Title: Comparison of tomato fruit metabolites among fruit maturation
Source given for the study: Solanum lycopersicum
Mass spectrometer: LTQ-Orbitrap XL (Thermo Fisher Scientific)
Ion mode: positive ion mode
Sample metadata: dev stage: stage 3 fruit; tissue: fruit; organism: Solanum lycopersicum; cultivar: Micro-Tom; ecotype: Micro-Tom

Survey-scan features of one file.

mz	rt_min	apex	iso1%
414.337	20.85	8.7e4	-
578.137	20.85	8.5e4	-
644.363	20.85	8.5e4	-
819.415	20.85	8.4e4	-
457.128	20.85	8.0e4	-
309.004	20.85	7.9e4	-
644.782	20.85	6.9e4	-
161.206	20.85	6.6e4	-
814.387	20.85	6.0e4	-
223.060	20.85	4.8e4	-
578.078	20.85	4.0e4	-
880.330	20.85	3.9e4	-
442.180	20.87	3.1e5	22
644.343	20.87	2.1e5	69
578.404	20.87	2.1e5	28
644.269	20.87	9.0e4	-
295.110	20.87	7.6e4	-
814.377	20.87	7.3e4	-
814.527	20.87	6.6e4	-
574.373	20.87	6.2e4	-
327.341	20.87	5.6e4	-
189.740	20.87	5.2e4	-
1443.654	20.87	5.1e4	-
814.564	20.87	3.9e4	-
1034.553	20.90	2.2e5	51
1162.082	20.90	1.1e5	-
198.846	20.90	8.1e4	-
670.296	20.90	6.9e4	-
363.725	20.90	6.1e4	-
1442.984	20.90	5.8e4	-
526.294	20.90	5.7e4	-
726.442	20.90	5.0e4	-
536.297	20.90	4.7e4	-
1124.548	20.90	4.3e4	-
774.388	20.90	4.1e4	-
1160.578	20.92	3.0e5	120
437.525	20.92	1.0e5	-
163.039	20.92	9.5e4	-
116.839	20.92	8.5e4	-
920.326	20.92	8.5e4	-
1443.319	20.92	7.2e4	-
544.756	20.92	7.1e4	-
1037.421	20.92	6.8e4	128
1028.106	20.92	4.7e4	-
457.167	20.92	4.4e4	-
537.270	20.92	3.8e4	-
444.751	20.94	2.5e5	47
756.453	20.94	2.5e5	49
949.261	20.94	1.9e5	41
116.728	20.94	1.8e5	-
525.778	20.94	1.7e5	60
920.829	20.94	1.6e5	45
888.495	20.94	1.4e5	53
378.730	20.94	1.3e5	44
921.331	20.94	8.8e4	83
644.285	20.94	8.3e4	-
100.265	20.94	6.7e4	-
1160.448	20.94	6.6e4	138
363.503	20.94	6.4e4	-
792.856	20.94	5.7e4	-
915.852	20.94	5.5e4	87
614.557	20.94	5.2e4	-
100.321	20.94	5.0e4	-
578.048	20.94	4.5e4	-
912.844	20.94	4.4e4	101
692.312	20.97	1.7e5	29
163.039	20.97	1.6e5	-
1050.288	20.97	1.5e5	65
355.102	20.97	1.3e5	-
459.756	20.97	9.6e4	53
608.898	20.97	6.8e4	118
1033.262	20.97	5.4e4	-
905.849	20.97	4.9e4	-
577.851	20.97	4.2e4	-
336.202	20.97	4.2e4	-
577.969	20.97	3.5e4	-
195.088	20.99	2.0e5	-
577.912	20.99	4.7e4	-
235.184	20.99	4.3e4	-
445.754	20.99	4.2e4	-
592.372	20.99	4.2e4	-
571.292	21.01	1.1e5	49
536.769	21.01	5.8e4	-
668.400	21.04	8.9e4	36
545.257	21.04	4.0e4	-
198.097	21.04	3.7e4	-
543.296	21.06	2.6e5	60
1068.559	21.06	1.5e5	52
612.411	21.06	1.5e5	33
450.358	21.06	5.0e4	-
436.218	21.06	4.7e4	-
1032.538	21.09	1.2e5	55
548.307	21.09	8.5e4	55
474.190	21.09	4.3e4	-
562.286	21.12	5.1e4	-
534.248	21.12	4.7e4	-
666.385	21.15	2.1e5	38
1284.586	21.15	1.5e5	57
610.395	21.15	4.7e4	-
561.770	21.15	3.6e4	57
